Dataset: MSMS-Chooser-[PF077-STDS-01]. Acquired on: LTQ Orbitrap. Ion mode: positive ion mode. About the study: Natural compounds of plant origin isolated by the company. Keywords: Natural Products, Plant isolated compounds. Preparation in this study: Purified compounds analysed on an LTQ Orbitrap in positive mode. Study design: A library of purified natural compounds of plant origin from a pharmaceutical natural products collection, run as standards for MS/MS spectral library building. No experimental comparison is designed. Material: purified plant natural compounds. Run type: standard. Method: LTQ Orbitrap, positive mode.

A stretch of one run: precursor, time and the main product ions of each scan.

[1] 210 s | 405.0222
strong (>30%): 98.984
medium (5-30%): 174.992 251.000 327.008
weak (<5%): 79.022 105.070 116.995 166.808 173.161 233.209 346.387

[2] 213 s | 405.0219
strong (>30%): 98.984
medium (5-30%): 92.005 174.992 250.999 280.948 327.007
weak (<5%): 89.036 92.973

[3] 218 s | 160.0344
strong (>30%): 116.005
medium (5-30%): 79.022 81.017 86.004 95.009 107.000 117.003 125.010
weak (<5%): 80.025 82.021 118.001 126.008

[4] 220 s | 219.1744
strong (>30%): 134.956 150.951 152.966 159.006 196.956
medium (5-30%): 61.011 79.022 168.961 178.945 200.998 219.174
weak (<5%): 56.943 72.937 84.960 89.940 90.948 120.940 133.959 143.983 157.011 177.949 192.962

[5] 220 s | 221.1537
strong (>30%): 79.022 152.951 154.967 161.002 170.962 198.957
medium (5-30%): 61.011 62.019 84.960 101.950 119.960 122.941 137.971 152.963 156.946 159.006 180.984 197.958 197.974 205.982 215.985 221.154

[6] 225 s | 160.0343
strong (>30%): 116.005
medium (5-30%): 79.022 81.017 86.004 107.000 117.003 125.010
weak (<5%): 80.025 82.021 95.009 118.001 126.008

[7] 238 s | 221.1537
strong (>30%): 152.951 154.967 161.002 170.961 197.974 198.956
medium (5-30%): 61.011 62.019 79.022 101.950 122.940 134.956 136.952 150.951 151.953 156.945 159.006 169.963 180.947 197.958 205.982 215.985

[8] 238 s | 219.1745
strong (>30%): 134.956 150.951 152.967 159.006 168.961 196.956
medium (5-30%): 61.011 79.022 92.005 178.945 201.000 219.174
weak (<5%): 72.937 75.052 90.948 133.959 140.997 151.969 195.960 211.030

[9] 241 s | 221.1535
strong (>30%): 79.022 152.951 154.967 161.002 170.962 198.957
medium (5-30%): 61.011 84.960 101.950 111.080 119.960 122.941 135.957 150.950 151.953 156.946 197.957 197.974 198.973 205.983 215.985 216.968

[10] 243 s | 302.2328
strong (>30%): 62.019 223.943
medium (5-30%): 71.930 72.938 90.948 105.917 151.959 161.943 179.953 196.956 224.945 241.954
weak (<5%): 55.935 61.011 67.055 69.950 87.907 89.940 113.059 118.925 136.936 168.137

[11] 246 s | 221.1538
strong (>30%): 152.951 154.967 161.002 170.962 198.956
medium (5-30%): 61.011 79.022 92.005 101.950 122.941 137.970 150.950 151.953 153.968 156.946 159.006 197.958 197.974 205.982 215.985 216.968 221.153

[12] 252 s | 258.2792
strong (>30%): 101.950 197.974 215.985
medium (5-30%): 58.066 79.021 119.960 134.955 137.971 150.950 152.952 154.967 170.961 178.946 179.962 196.955 198.955 212.955 258.278
